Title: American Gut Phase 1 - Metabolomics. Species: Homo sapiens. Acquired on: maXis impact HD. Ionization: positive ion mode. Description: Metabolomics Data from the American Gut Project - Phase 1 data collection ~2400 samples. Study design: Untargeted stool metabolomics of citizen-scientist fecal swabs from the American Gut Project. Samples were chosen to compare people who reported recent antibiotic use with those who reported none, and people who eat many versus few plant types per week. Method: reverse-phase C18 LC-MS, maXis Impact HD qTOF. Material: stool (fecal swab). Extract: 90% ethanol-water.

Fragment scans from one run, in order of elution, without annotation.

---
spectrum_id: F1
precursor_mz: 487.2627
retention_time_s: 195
m_z: [89.0583, 133.0845, 393.2100, 449.2354, 476.2715, 476.7716, 484.2539, 484.7571, 485.2568, 487.2632]
rel_int: [97, 53, 40, 32, 128, 54, 211, 145, 61, 999]

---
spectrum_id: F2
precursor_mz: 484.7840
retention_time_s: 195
m_z: [89.0575, 133.0851, 177.1100, 247.1351, 393.2078, 437.2347, 465.2798, 476.2738, 476.7731, 481.2623]
rel_int: [953, 967, 254, 296, 264, 227, 221, 999, 590, 268]

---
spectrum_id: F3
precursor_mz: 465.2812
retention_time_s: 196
m_z: [89.0581, 101.0588, 133.0842, 145.0845, 177.1109, 189.1092, 221.1375, 283.1728, 327.1995, 371.2271]
rel_int: [926, 146, 999, 144, 365, 66, 150, 68, 94, 76]

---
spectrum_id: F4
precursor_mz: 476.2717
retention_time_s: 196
m_z: [87.0428, 89.0581, 133.0848, 177.1106, 349.1814, 361.1829, 393.2115, 405.2118, 437.2351, 476.2733]
rel_int: [124, 999, 818, 266, 117, 100, 125, 118, 152, 111]

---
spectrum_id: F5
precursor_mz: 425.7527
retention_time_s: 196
m_z: [89.0583, 133.0842, 144.0760, 166.0894, 177.1124, 188.1032, 210.1144, 232.1296, 417.2422, 417.7423]
rel_int: [999, 773, 331, 387, 310, 270, 267, 180, 626, 185]

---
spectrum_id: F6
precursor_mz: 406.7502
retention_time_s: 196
m_z: [80.0534, 89.0580, 102.0665, 103.0371, 124.0801, 133.0844, 155.0978, 177.1115, 199.1241, 221.1380]
rel_int: [179, 999, 170, 158, 186, 927, 261, 544, 172, 140]

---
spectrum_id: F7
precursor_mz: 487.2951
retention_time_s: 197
m_z: [87.0417, 89.0583, 101.0569, 133.0846, 145.0835, 177.1105, 183.1089, 221.1373, 236.1451, 476.2655]
rel_int: [129, 907, 140, 999, 95, 457, 79, 118, 80, 81]

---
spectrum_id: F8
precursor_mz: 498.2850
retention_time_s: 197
m_z: [87.0429, 89.0580, 133.0847, 145.0857, 177.1115, 393.2056, 437.2364, 481.2625, 493.2612, 498.2847]
rel_int: [96, 862, 999, 115, 367, 129, 169, 108, 93, 153]

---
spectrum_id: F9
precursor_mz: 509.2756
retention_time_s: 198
m_z: [89.0576, 133.0831, 437.2340, 498.2815, 498.7867, 499.2885, 506.2668, 506.7700, 507.2736, 509.2759]
rel_int: [79, 96, 55, 114, 85, 41, 188, 150, 76, 999]

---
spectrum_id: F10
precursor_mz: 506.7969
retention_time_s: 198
m_z: [89.0581, 133.0844, 177.1099, 349.1845, 393.2150, 437.2418, 493.2613, 498.2847, 498.7844, 499.2892]
rel_int: [999, 749, 239, 195, 218, 246, 333, 900, 511, 193]

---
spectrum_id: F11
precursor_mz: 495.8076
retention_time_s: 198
m_z: [89.0585, 101.0579, 133.0838, 177.1102, 221.1368, 393.2097, 405.2085, 437.2341, 487.2934, 493.2649]
rel_int: [999, 117, 938, 354, 120, 160, 127, 190, 137, 110]

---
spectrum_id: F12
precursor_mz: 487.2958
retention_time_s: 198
m_z: [87.0426, 89.0580, 101.0590, 133.0844, 134.0900, 145.0828, 177.1105, 221.1375, 236.1455, 283.1740]
rel_int: [123, 922, 179, 999, 85, 108, 516, 120, 90, 94]

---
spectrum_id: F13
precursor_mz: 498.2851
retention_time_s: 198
m_z: [89.0577, 101.0589, 133.0842, 166.0883, 177.1113, 225.1223, 437.2333, 481.2648, 487.2947, 498.2867]
rel_int: [999, 196, 787, 138, 368, 144, 259, 131, 116, 154]

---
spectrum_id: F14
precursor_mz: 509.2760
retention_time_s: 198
m_z: [89.0578, 133.0827, 393.2099, 493.2611, 498.2886, 498.7898, 506.2652, 506.7697, 507.2748, 509.2758]
rel_int: [133, 126, 59, 39, 137, 75, 216, 130, 53, 999]

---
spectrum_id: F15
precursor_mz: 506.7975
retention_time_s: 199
m_z: [89.0582, 133.0839, 177.1099, 305.1587, 437.2373, 487.2964, 493.2604, 498.2863, 498.7897, 499.2943]
rel_int: [999, 862, 449, 220, 305, 364, 295, 598, 478, 242]

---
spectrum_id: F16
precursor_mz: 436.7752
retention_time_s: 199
m_z: [89.0582, 133.0841, 144.0768, 155.1000, 166.0885, 177.1107, 188.1033, 199.1247, 221.1375, 435.2162]
rel_int: [999, 858, 179, 189, 309, 543, 208, 246, 293, 308]

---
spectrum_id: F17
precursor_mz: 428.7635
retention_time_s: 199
m_z: [80.0525, 87.0427, 89.0584, 103.0374, 124.0799, 133.0847, 155.0985, 177.1109, 199.1241, 221.1376]
rel_int: [153, 130, 999, 195, 101, 899, 241, 424, 109, 122]

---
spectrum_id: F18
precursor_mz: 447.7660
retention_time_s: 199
m_z: [89.0584, 133.0847, 166.0894, 177.1112, 188.1026, 210.1155, 221.1384, 232.1292, 439.2532, 439.7522]
rel_int: [999, 852, 298, 471, 294, 277, 230, 259, 544, 303]

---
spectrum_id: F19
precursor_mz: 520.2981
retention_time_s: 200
m_z: [89.0584, 133.0846, 177.1103, 261.1292, 305.1546, 393.2043, 437.2397, 481.2620, 493.2608, 520.3015]
rel_int: [999, 768, 367, 100, 113, 131, 143, 203, 144, 205]

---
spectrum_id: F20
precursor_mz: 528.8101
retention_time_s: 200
m_z: [89.0576, 133.0847, 177.1100, 277.0996, 291.1587, 393.2064, 437.2357, 520.2991, 520.7963, 525.2889]
rel_int: [673, 707, 386, 150, 155, 198, 223, 999, 744, 185]

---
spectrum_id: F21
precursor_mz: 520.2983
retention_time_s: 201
m_z: [87.0426, 89.0581, 133.0848, 177.1106, 393.2061, 437.2333, 481.2661, 493.2566, 509.3069, 520.3047]
rel_int: [129, 999, 807, 319, 137, 128, 145, 154, 143, 151]

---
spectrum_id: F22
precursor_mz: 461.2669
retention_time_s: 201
m_z: [89.0584, 133.0843, 144.0763, 166.0891, 177.1110, 188.1035, 199.1234, 210.1151, 221.1381, 232.1274]
rel_int: [971, 999, 357, 305, 485, 342, 114, 189, 236, 117]

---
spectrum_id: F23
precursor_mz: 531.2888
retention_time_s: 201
m_z: [89.0578, 133.0843, 177.1104, 520.2957, 520.7997, 521.3150, 528.2851, 528.7830, 529.2833, 531.2896]
rel_int: [138, 123, 73, 82, 94, 51, 165, 143, 78, 999]

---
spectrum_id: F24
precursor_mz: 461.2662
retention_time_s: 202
m_z: [87.0424, 89.0582, 133.0844, 144.0761, 166.0889, 177.1101, 188.1021, 199.1248, 210.1152, 221.1393]
rel_int: [121, 999, 844, 248, 333, 463, 324, 117, 260, 190]

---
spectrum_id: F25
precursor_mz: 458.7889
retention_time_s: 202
m_z: [89.0580, 133.0843, 144.0753, 155.0982, 166.0884, 177.1112, 188.1030, 210.1135, 221.1371, 457.2307]
rel_int: [999, 851, 247, 153, 215, 557, 228, 121, 249, 423]

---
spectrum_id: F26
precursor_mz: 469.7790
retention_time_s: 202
m_z: [89.0583, 133.0835, 144.0761, 166.0879, 177.1103, 188.1035, 210.1154, 232.1275, 461.2699, 461.7647]
rel_int: [999, 953, 419, 452, 361, 419, 327, 330, 520, 398]

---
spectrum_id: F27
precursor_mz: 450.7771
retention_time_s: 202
m_z: [89.0578, 102.0665, 103.0378, 124.0789, 133.0840, 146.0950, 155.0982, 177.1107, 199.1242, 221.1384]
rel_int: [763, 176, 210, 91, 999, 108, 199, 466, 166, 206]

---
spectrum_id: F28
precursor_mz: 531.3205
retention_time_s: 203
m_z: [87.0426, 89.0585, 90.0616, 101.0578, 133.0842, 145.0848, 177.1112, 221.1390, 371.2255, 528.2775]
rel_int: [101, 843, 117, 91, 999, 134, 460, 90, 93, 111]

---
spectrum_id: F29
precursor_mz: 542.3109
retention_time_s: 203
m_z: [89.0582, 101.0578, 133.0843, 177.1100, 393.2088, 437.2365, 481.2616, 525.2936, 531.3187, 542.3105]
rel_int: [999, 112, 725, 366, 150, 163, 251, 132, 165, 183]

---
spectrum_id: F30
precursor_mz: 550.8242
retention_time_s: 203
m_z: [89.0574, 133.0851, 145.0852, 177.1102, 437.2328, 481.2632, 525.2968, 542.3141, 542.8122, 543.3152]
rel_int: [829, 875, 276, 727, 394, 299, 295, 905, 999, 451]

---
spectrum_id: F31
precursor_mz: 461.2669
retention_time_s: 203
m_z: [89.0587, 103.0364, 133.0846, 144.0766, 155.0975, 166.0895, 177.1098, 188.1029, 221.1372, 232.1282]
rel_int: [999, 296, 986, 295, 145, 517, 487, 151, 217, 180]

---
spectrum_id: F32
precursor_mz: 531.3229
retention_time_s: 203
m_z: [89.0583, 133.0844, 134.0883, 145.0832, 177.1097, 195.1228, 221.1387, 236.1454, 327.2062, 529.2814]
rel_int: [787, 999, 90, 83, 525, 123, 244, 128, 81, 100]

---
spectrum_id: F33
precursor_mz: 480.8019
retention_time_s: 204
m_z: [89.0585, 133.0847, 144.0743, 155.0993, 166.0892, 177.1107, 188.1023, 199.1223, 221.1385, 479.2468]
rel_int: [826, 999, 136, 129, 230, 475, 318, 198, 279, 707]

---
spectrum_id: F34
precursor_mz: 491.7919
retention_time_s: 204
m_z: [89.0580, 133.0841, 144.0740, 166.0892, 177.1123, 188.1033, 210.1135, 232.1257, 483.2817, 483.7826]
rel_int: [999, 843, 253, 326, 464, 304, 267, 298, 682, 262]

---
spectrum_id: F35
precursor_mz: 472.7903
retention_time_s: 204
m_z: [87.0426, 89.0586, 102.0669, 103.0365, 124.0793, 133.0848, 155.0975, 177.1111, 199.1239, 221.1398]
rel_int: [107, 818, 109, 90, 113, 999, 140, 389, 213, 135]

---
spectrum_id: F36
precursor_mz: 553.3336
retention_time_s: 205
m_z: [87.0418, 89.0584, 133.0840, 177.1123, 189.1070, 221.1361, 309.1846, 542.3165, 550.2977, 551.3111]
rel_int: [267, 830, 999, 645, 112, 143, 139, 137, 151, 107]

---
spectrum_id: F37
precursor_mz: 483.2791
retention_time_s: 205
m_z: [89.0584, 103.0371, 133.0843, 144.0763, 166.0897, 177.1110, 188.1027, 221.1380, 232.1282, 483.2797]
rel_int: [873, 169, 999, 277, 358, 477, 416, 354, 166, 162]

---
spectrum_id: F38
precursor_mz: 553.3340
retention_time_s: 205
m_z: [89.0578, 99.0459, 101.0606, 133.0847, 175.0941, 177.1111, 178.1123, 221.1337, 471.2743, 550.2944]
rel_int: [999, 97, 174, 958, 105, 440, 152, 145, 107, 120]

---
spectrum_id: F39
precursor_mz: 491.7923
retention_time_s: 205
m_z: [89.0584, 103.0373, 133.0842, 144.0767, 166.0869, 177.1105, 188.1040, 210.1142, 483.2797, 491.7878]
rel_int: [999, 411, 960, 574, 258, 487, 396, 248, 567, 332]

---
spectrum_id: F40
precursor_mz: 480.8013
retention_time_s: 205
m_z: [80.0531, 89.0588, 103.0372, 133.0840, 166.0896, 177.1106, 188.1030, 199.1242, 221.1371, 479.2485]
rel_int: [135, 999, 342, 895, 155, 545, 130, 157, 220, 305]

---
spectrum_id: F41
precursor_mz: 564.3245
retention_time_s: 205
m_z: [89.0584, 101.0583, 133.0841, 177.1111, 221.1456, 349.1826, 437.2377, 481.2639, 525.2921, 553.3315]
rel_int: [999, 150, 757, 278, 125, 126, 244, 211, 239, 132]

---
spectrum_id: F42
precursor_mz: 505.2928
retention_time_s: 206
m_z: [89.0583, 133.0845, 144.0750, 166.0899, 177.1112, 188.1017, 210.1155, 232.1288, 254.1434, 502.2654]
rel_int: [999, 890, 313, 356, 581, 315, 228, 211, 147, 132]

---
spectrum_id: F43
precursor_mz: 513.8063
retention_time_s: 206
m_z: [89.0578, 133.0851, 166.0878, 177.1107, 188.1058, 210.1163, 232.1289, 254.1407, 505.2940, 505.7964]
rel_int: [999, 690, 274, 307, 283, 218, 253, 231, 609, 371]

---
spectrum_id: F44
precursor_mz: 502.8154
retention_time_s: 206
m_z: [89.0581, 133.0844, 144.0765, 166.0908, 177.1115, 188.1025, 210.1156, 221.1374, 265.1658, 501.2598]
rel_int: [917, 999, 262, 326, 569, 209, 188, 380, 151, 854]

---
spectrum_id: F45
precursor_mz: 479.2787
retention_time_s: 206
m_z: [89.0586, 103.0369, 103.0733, 124.0786, 133.0841, 155.0966, 177.1112, 199.1232, 221.1343, 243.1515]
rel_int: [991, 680, 306, 380, 999, 444, 530, 256, 322, 303]

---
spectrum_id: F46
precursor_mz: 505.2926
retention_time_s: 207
m_z: [89.0582, 133.0845, 144.0761, 166.0896, 177.1114, 188.1017, 210.1146, 221.1376, 232.1277, 243.1526]
rel_int: [999, 806, 297, 409, 483, 285, 202, 277, 175, 152]

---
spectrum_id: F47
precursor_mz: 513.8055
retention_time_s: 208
m_z: [89.0579, 103.0382, 133.0844, 166.0889, 177.1085, 188.1018, 199.1247, 210.1133, 221.1367, 505.2905]
rel_int: [999, 212, 991, 210, 409, 280, 148, 210, 283, 260]

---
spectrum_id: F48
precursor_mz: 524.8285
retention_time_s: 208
m_z: [89.0581, 133.0838, 144.0757, 166.0884, 177.1102, 188.1019, 199.1255, 221.1371, 232.1298, 523.2741]
rel_int: [999, 921, 216, 296, 492, 309, 175, 313, 237, 981]

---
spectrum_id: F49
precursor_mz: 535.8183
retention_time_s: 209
m_z: [89.0581, 133.0845, 177.1115, 188.1017, 210.1162, 232.1281, 254.1433, 527.3058, 527.8082, 535.8124]
rel_int: [953, 999, 487, 383, 315, 376, 333, 678, 402, 472]

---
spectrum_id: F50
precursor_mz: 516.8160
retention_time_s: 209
m_z: [89.0584, 102.0662, 124.0790, 133.0849, 146.0930, 155.0979, 177.1120, 199.1249, 221.1386, 243.1515]
rel_int: [999, 125, 94, 910, 146, 237, 894, 217, 282, 103]

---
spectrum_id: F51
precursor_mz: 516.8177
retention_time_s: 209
m_z: [87.0416, 89.0582, 102.0672, 103.0363, 124.0803, 133.0844, 155.0985, 177.1106, 199.1228, 221.1382]
rel_int: [182, 771, 106, 185, 112, 999, 224, 630, 140, 198]

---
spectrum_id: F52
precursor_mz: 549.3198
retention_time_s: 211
m_z: [89.0582, 133.0845, 144.0754, 166.0887, 177.1111, 188.1016, 210.1153, 221.1367, 232.1294, 254.1429]
rel_int: [999, 947, 172, 317, 656, 310, 242, 231, 240, 211]

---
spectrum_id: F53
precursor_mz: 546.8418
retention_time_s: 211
m_z: [89.0584, 124.0790, 133.0840, 166.0892, 177.1101, 188.1003, 210.1158, 221.1368, 232.1279, 545.2880]
rel_int: [945, 117, 999, 242, 474, 158, 190, 414, 167, 731]

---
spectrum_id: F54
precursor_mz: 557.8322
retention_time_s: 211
m_z: [89.0578, 133.0839, 144.0761, 166.0886, 177.1115, 232.1288, 547.3459, 549.3188, 549.8218, 557.8271]
rel_int: [722, 779, 274, 232, 419, 167, 159, 671, 459, 999]

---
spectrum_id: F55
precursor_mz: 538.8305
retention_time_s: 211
m_z: [80.0529, 89.0583, 124.0796, 133.0843, 146.0930, 155.0974, 177.1115, 199.1261, 221.1390, 243.1509]
rel_int: [128, 914, 87, 999, 90, 209, 476, 281, 315, 130]

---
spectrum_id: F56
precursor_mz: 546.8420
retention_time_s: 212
m_z: [87.0419, 89.0586, 133.0844, 144.0748, 177.1096, 188.1019, 199.1255, 221.1373, 232.1290, 545.2856]
rel_int: [180, 868, 999, 234, 579, 188, 173, 423, 192, 535]

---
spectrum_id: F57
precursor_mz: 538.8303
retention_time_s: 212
m_z: [87.0424, 89.0583, 103.0373, 124.0796, 133.0840, 155.0964, 177.1111, 199.1241, 221.1362, 243.1505]
rel_int: [190, 869, 150, 218, 999, 231, 704, 329, 277, 212]

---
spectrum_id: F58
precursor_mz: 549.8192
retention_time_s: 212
m_z: [87.0415, 89.0580, 133.0849, 144.0760, 166.0888, 177.1116, 188.1021, 199.1243, 210.1145, 221.1411]
rel_int: [167, 829, 999, 314, 280, 371, 265, 220, 250, 211]

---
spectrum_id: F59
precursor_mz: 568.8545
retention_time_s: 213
m_z: [89.0577, 133.0844, 177.1115, 188.1027, 199.1237, 221.1356, 232.1278, 243.1523, 265.1623, 567.3018]
rel_int: [839, 999, 625, 234, 168, 207, 132, 164, 139, 921]

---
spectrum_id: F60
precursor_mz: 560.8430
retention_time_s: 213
m_z: [87.0415, 89.0584, 102.0665, 124.0807, 133.0849, 155.0980, 177.1117, 199.1239, 221.1362, 243.1511]
rel_int: [175, 999, 171, 163, 939, 338, 741, 236, 246, 117]

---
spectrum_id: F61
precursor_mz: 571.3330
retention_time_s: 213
m_z: [89.0582, 133.0840, 144.0758, 166.0896, 177.1106, 188.1031, 210.1156, 221.1375, 232.1284, 571.3310]
rel_int: [874, 999, 175, 316, 586, 302, 295, 337, 252, 186]

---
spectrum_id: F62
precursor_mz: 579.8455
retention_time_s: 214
m_z: [89.0579, 133.0838, 177.1127, 210.1165, 232.1283, 568.8502, 569.3542, 571.3342, 571.8356, 579.8447]
rel_int: [745, 999, 416, 208, 217, 260, 228, 453, 391, 839]

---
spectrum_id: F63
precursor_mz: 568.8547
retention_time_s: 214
m_z: [89.0582, 133.0837, 177.1108, 188.1020, 210.1139, 221.1368, 232.1288, 243.1468, 265.1609, 567.3011]
rel_int: [999, 932, 796, 246, 182, 306, 306, 129, 130, 737]

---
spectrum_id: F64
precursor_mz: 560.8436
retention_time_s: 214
m_z: [89.0582, 102.0666, 124.0811, 133.0849, 155.0986, 177.1111, 199.1237, 221.1382, 243.1495, 265.1652]
rel_int: [795, 111, 116, 999, 204, 657, 233, 299, 100, 146]

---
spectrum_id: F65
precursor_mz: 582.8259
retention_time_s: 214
m_z: [89.0579, 133.0838, 177.1100, 188.1024, 571.3340, 571.8368, 579.3210, 579.8503, 580.3423, 582.8251]
rel_int: [201, 270, 202, 99, 183, 154, 88, 202, 181, 999]

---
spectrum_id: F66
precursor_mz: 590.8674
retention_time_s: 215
m_z: [89.0582, 133.0845, 144.0757, 177.1109, 188.1015, 210.1172, 221.1390, 265.1662, 589.3121, 590.8600]
rel_int: [637, 580, 178, 527, 186, 110, 130, 134, 999, 107]

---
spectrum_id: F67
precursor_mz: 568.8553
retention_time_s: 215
m_z: [89.0583, 103.0373, 131.0695, 133.0847, 155.0965, 166.0888, 177.1116, 199.1237, 221.1371, 567.2975]
rel_int: [689, 361, 147, 999, 223, 157, 442, 170, 202, 317]

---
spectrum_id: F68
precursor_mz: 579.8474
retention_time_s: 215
m_z: [87.0427, 89.0581, 133.0845, 155.0972, 177.1104, 199.1238, 221.1367, 243.1519, 571.3281, 579.8438]
rel_int: [181, 999, 983, 185, 693, 275, 269, 199, 155, 192]

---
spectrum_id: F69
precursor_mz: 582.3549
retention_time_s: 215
m_z: [89.0580, 102.0662, 124.0794, 133.0850, 155.0978, 177.1106, 199.1253, 221.1387, 243.1515, 265.1651]
rel_int: [904, 108, 120, 999, 309, 791, 312, 409, 185, 137]

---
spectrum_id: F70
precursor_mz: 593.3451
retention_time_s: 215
m_z: [89.0583, 133.0843, 166.0888, 177.1099, 188.1031, 210.1149, 221.1361, 232.1265, 589.8147, 593.3484]
rel_int: [706, 999, 152, 462, 210, 174, 259, 165, 177, 165]

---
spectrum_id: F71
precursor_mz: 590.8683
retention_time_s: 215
m_z: [89.0579, 133.0850, 144.0740, 166.0889, 177.1108, 188.1030, 210.1159, 221.1368, 265.1632, 589.3143]
rel_int: [730, 999, 148, 197, 415, 240, 169, 167, 159, 653]

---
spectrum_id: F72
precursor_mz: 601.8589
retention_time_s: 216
m_z: [89.0582, 133.0840, 177.1108, 188.1033, 590.8680, 593.3460, 594.3514, 599.3829, 599.8901, 601.8536]
rel_int: [999, 727, 447, 304, 378, 493, 385, 268, 317, 993]

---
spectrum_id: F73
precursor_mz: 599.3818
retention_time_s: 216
m_z: [89.0575, 133.0846, 166.0917, 177.1111, 590.8707, 593.3487, 593.8461, 596.3026, 597.2960, 599.3802]
rel_int: [828, 999, 266, 462, 361, 719, 394, 340, 223, 403]

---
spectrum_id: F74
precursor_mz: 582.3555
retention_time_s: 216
m_z: [89.0578, 102.0662, 124.0790, 133.0843, 155.1007, 177.1111, 199.1243, 221.1363, 243.1507, 265.1635]
rel_int: [766, 116, 174, 999, 116, 597, 258, 280, 156, 187]

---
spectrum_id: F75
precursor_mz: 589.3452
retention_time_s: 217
m_z: [87.0417, 89.0569, 103.0372, 124.0766, 133.0837, 155.0973, 177.1122, 199.1246, 221.1383, 586.8351]
rel_int: [312, 787, 482, 201, 999, 406, 426, 192, 417, 181]

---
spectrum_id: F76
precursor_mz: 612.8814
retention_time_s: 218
m_z: [89.0575, 103.0370, 133.0842, 166.0875, 177.1109, 210.1157, 221.1354, 232.1287, 265.1630, 611.3243]
rel_int: [781, 140, 999, 201, 676, 171, 295, 163, 161, 501]

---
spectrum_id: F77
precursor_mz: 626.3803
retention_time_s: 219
m_z: [89.0583, 133.0844, 155.0975, 177.1109, 199.1249, 221.1384, 243.1504, 265.1629, 623.0322, 623.8704]
rel_int: [552, 999, 164, 556, 221, 277, 165, 167, 777, 210]

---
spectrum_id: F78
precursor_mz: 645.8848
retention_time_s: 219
m_z: [89.0580, 133.0841, 144.0770, 177.1105, 276.1566, 635.3978, 637.3683, 637.8784, 643.4082, 645.8860]
rel_int: [801, 592, 296, 357, 140, 179, 356, 258, 207, 999]

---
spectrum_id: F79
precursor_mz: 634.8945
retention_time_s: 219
m_z: [87.0421, 89.0584, 133.0841, 166.0878, 177.1097, 210.1138, 221.1373, 254.1422, 633.3384, 634.8912]
rel_int: [121, 999, 830, 191, 380, 127, 254, 136, 804, 176]

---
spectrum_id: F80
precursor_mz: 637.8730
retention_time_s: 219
m_z: [89.0583, 133.0845, 144.0764, 177.1106, 188.1032, 199.1250, 210.1156, 221.1370, 232.1266, 265.1633]
rel_int: [661, 999, 162, 527, 258, 141, 202, 295, 153, 181]

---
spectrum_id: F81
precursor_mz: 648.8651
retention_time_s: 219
m_z: [89.0578, 133.0853, 177.1108, 637.3704, 637.8772, 645.3558, 645.8839, 646.3882, 646.8901, 648.8671]
rel_int: [130, 174, 117, 215, 114, 94, 565, 416, 178, 999]

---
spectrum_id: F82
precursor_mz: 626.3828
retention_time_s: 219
m_z: [89.0582, 133.0844, 155.1001, 177.1113, 199.1261, 221.1364, 243.1524, 265.1647, 623.0312, 624.0339]
rel_int: [662, 752, 145, 674, 261, 379, 160, 238, 999, 280]

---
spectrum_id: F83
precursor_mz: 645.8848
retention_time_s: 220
m_z: [89.0580, 133.0838, 144.0759, 177.1110, 221.1440, 265.1629, 634.8945, 637.3766, 643.4234, 645.8860]
rel_int: [455, 682, 148, 602, 198, 156, 218, 187, 178, 999]

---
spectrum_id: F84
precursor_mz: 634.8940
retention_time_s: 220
m_z: [89.0581, 103.0372, 133.0841, 177.1107, 221.1335, 232.1259, 243.1521, 265.1639, 633.3428, 634.9004]
rel_int: [733, 239, 999, 461, 194, 152, 174, 132, 722, 140]

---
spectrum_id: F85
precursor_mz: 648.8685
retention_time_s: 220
m_z: [87.0420, 89.0578, 133.0846, 177.1105, 199.1259, 221.1370, 637.3781, 645.8829, 646.3865, 648.8633]
rel_int: [191, 870, 999, 615, 159, 283, 267, 381, 254, 891]

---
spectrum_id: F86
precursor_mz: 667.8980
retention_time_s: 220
m_z: [89.0581, 133.0851, 144.0745, 177.1108, 221.1383, 656.9134, 659.8864, 665.4207, 665.9263, 667.9016]
rel_int: [830, 917, 256, 272, 280, 241, 282, 484, 214, 999]

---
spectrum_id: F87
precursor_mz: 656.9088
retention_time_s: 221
m_z: [89.0585, 102.0685, 133.0848, 134.0851, 177.1094, 221.1351, 232.1274, 243.1541, 655.3577, 656.9084]
rel_int: [941, 219, 999, 203, 546, 341, 282, 247, 912, 270]

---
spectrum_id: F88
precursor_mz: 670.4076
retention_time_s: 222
m_z: [89.0584, 133.0846, 177.1112, 199.1254, 221.1375, 243.1524, 265.1639, 659.3856, 667.8942, 668.3958]
rel_int: [818, 999, 741, 128, 448, 237, 245, 158, 336, 286]

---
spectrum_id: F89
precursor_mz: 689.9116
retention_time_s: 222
m_z: [89.0588, 133.0854, 144.0736, 177.1110, 221.1374, 679.4177, 681.3968, 687.4302, 687.9345, 689.9196]
rel_int: [663, 527, 205, 422, 191, 222, 309, 425, 376, 999]

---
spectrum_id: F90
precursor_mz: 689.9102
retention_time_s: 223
m_z: [89.0568, 103.0383, 133.0858, 134.0888, 177.1115, 210.1205, 221.1383, 687.4316, 687.9360, 689.9106]
rel_int: [845, 250, 889, 151, 999, 145, 295, 169, 248, 844]

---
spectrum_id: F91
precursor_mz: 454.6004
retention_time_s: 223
m_z: [80.0518, 89.0584, 102.0667, 124.0801, 133.0838, 146.0939, 155.0985, 166.0885, 177.1101, 221.1366]
rel_int: [290, 999, 360, 438, 967, 406, 351, 244, 547, 278]

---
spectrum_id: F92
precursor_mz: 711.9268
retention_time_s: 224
m_z: [89.0582, 133.0840, 166.0907, 700.9366, 701.4305, 703.4053, 703.9109, 709.4514, 709.9524, 711.9245]
rel_int: [457, 774, 239, 306, 211, 373, 380, 567, 749, 999]

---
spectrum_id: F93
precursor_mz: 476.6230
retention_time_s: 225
m_z: [80.0529, 89.0581, 102.0665, 124.0795, 133.0849, 146.0922, 155.0983, 177.1112, 199.1244, 221.1369]
rel_int: [232, 900, 294, 198, 999, 200, 212, 598, 197, 248]

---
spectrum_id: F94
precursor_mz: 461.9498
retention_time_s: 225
m_z: [80.0541, 87.0431, 89.0582, 102.0663, 111.0716, 124.0774, 133.0842, 146.0940, 155.0971, 177.1105]
rel_int: [388, 140, 672, 502, 132, 316, 999, 251, 245, 625]

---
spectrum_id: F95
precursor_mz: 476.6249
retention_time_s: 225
m_z: [80.0527, 89.0585, 102.0663, 124.0786, 133.0843, 146.0928, 155.0978, 177.1104, 199.1246, 221.1369]
rel_int: [210, 739, 255, 310, 999, 195, 412, 671, 189, 179]

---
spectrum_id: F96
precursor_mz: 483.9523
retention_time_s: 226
m_z: [89.0580, 102.0663, 124.0790, 133.0843, 144.0768, 146.0936, 155.0971, 177.1118, 210.1138, 221.1376]
rel_int: [606, 148, 193, 999, 200, 233, 141, 530, 197, 146]

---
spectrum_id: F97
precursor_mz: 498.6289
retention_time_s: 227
m_z: [80.0534, 89.0579, 102.0678, 124.0792, 133.0841, 144.0753, 166.0885, 177.1123, 188.1029, 221.1368]
rel_int: [220, 999, 205, 167, 894, 195, 161, 652, 211, 176]

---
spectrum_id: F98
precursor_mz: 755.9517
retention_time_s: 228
m_z: [87.0446, 89.0580, 102.0664, 131.0679, 133.0844, 144.0751, 177.1106, 178.1185, 753.9762, 755.9499]
rel_int: [337, 744, 385, 229, 964, 293, 509, 321, 458, 999]

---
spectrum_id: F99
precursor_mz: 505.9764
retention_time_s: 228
m_z: [80.0531, 87.0429, 89.0583, 102.0669, 124.0797, 133.0844, 155.0983, 177.1110, 199.1233, 221.1381]
rel_int: [172, 143, 857, 265, 334, 999, 315, 650, 197, 193]

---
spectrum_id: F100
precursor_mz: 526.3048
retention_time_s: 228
m_z: [89.0579, 133.0851, 144.0749, 166.0889, 177.1101, 188.1073, 210.1159, 221.1371, 243.1496, 520.6311]
rel_int: [999, 446, 434, 269, 382, 352, 161, 198, 164, 158]

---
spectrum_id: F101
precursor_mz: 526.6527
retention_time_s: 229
m_z: [89.0581, 124.0795, 133.0848, 144.0748, 166.0905, 177.1111, 188.1031, 199.1253, 210.1158, 221.1349]
rel_int: [887, 173, 999, 213, 287, 639, 201, 333, 224, 234]

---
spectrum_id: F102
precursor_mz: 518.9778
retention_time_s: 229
m_z: [80.0536, 87.0421, 89.0583, 102.0653, 124.0796, 133.0845, 155.0986, 177.1120, 199.1246, 221.1384]
rel_int: [191, 128, 762, 212, 377, 999, 267, 608, 142, 242]

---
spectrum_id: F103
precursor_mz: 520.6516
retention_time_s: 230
m_z: [80.0527, 89.0583, 102.0659, 124.0783, 133.0847, 146.0929, 155.0977, 177.1105, 199.1251, 221.1374]
rel_int: [128, 816, 193, 280, 999, 160, 334, 539, 179, 209]

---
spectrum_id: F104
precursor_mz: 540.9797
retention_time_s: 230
m_z: [80.0550, 89.0583, 102.0676, 124.0782, 133.0845, 144.0747, 155.0990, 177.1098, 188.1014, 210.1185]
rel_int: [163, 898, 288, 145, 999, 257, 219, 292, 169, 186]

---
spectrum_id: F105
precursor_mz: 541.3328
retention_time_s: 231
m_z: [89.0584, 102.0649, 124.0789, 133.0829, 155.0966, 166.0874, 177.1108, 188.1010, 199.1228, 221.1357]
rel_int: [999, 284, 201, 887, 213, 234, 937, 184, 255, 230]

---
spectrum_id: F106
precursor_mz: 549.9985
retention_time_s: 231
m_z: [80.0530, 89.0578, 102.0667, 124.0782, 133.0840, 146.0932, 155.0981, 177.1106, 199.1266, 221.1378]
rel_int: [234, 660, 203, 175, 999, 223, 280, 560, 258, 222]

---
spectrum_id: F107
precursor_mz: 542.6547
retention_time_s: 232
m_z: [87.0417, 89.0582, 102.0674, 124.0803, 133.0851, 155.1005, 166.0896, 177.1110, 199.1244, 221.1362]
rel_int: [168, 999, 180, 422, 802, 243, 231, 485, 153, 354]

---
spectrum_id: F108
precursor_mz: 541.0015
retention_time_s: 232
m_z: [80.0534, 87.0429, 89.0585, 103.0375, 124.0779, 133.0845, 144.0784, 155.0949, 177.1097, 221.1351]
rel_int: [165, 239, 535, 232, 131, 999, 178, 171, 609, 296]

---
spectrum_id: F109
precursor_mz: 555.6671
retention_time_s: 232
m_z: [89.0582, 133.0847, 144.0761, 146.0926, 155.0966, 166.0890, 177.1102, 199.1225, 210.1133, 221.1374]
rel_int: [999, 986, 223, 193, 199, 262, 644, 146, 193, 204]

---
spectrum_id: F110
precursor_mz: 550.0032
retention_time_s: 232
m_z: [80.0523, 89.0581, 102.0648, 124.0790, 133.0845, 146.0932, 155.0981, 177.1123, 199.1260, 221.1364]
rel_int: [177, 999, 207, 219, 886, 224, 293, 630, 202, 208]

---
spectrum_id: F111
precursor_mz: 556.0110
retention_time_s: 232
m_z: [89.0584, 102.0672, 133.0831, 144.0750, 166.0893, 177.1143, 199.1246, 221.1355, 232.1279, 243.1530]
rel_int: [746, 192, 999, 220, 150, 695, 175, 260, 179, 217]

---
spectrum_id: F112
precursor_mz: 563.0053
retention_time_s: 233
m_z: [89.0582, 102.0673, 124.0796, 133.0842, 144.0745, 146.0941, 155.0981, 166.0895, 177.1106, 221.1369]
rel_int: [892, 216, 334, 999, 214, 279, 266, 267, 622, 279]

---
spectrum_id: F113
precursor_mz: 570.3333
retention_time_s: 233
m_z: [89.0580, 133.0848, 144.0738, 166.0884, 177.1105, 199.1245, 210.1161, 221.1358, 276.1602, 564.9874]
rel_int: [994, 999, 342, 504, 886, 440, 329, 544, 233, 298]

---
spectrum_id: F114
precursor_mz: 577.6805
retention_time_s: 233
m_z: [89.0581, 103.0372, 133.0858, 146.0936, 166.0930, 177.1104, 188.1014, 210.1127, 221.1366, 243.1517]
rel_int: [999, 153, 888, 154, 223, 605, 147, 236, 233, 150]

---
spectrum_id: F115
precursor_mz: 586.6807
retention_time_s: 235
m_z: [80.0535, 89.0573, 124.0806, 133.0843, 144.0767, 146.0904, 166.0890, 177.1098, 221.1368, 343.1612]
rel_int: [230, 718, 235, 999, 215, 223, 335, 718, 411, 291]

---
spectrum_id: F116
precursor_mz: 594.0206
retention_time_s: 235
m_z: [80.0535, 89.0577, 124.0799, 133.0848, 155.0972, 177.1111, 199.1233, 221.1365, 343.1628, 591.3165]
rel_int: [126, 783, 132, 999, 303, 489, 161, 230, 320, 169]

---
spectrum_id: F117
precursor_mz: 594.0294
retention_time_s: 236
m_z: [89.0584, 124.0796, 133.0845, 146.0927, 155.0996, 177.1111, 221.1370, 243.1507, 343.1653, 591.3195]
rel_int: [921, 244, 999, 214, 225, 690, 223, 215, 200, 242]

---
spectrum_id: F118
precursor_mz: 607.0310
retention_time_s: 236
m_z: [80.0529, 89.0584, 124.0782, 133.0840, 177.1092, 180.0991, 221.1382, 303.1635, 358.1754, 359.1812]
rel_int: [231, 822, 313, 769, 382, 456, 263, 316, 999, 331]
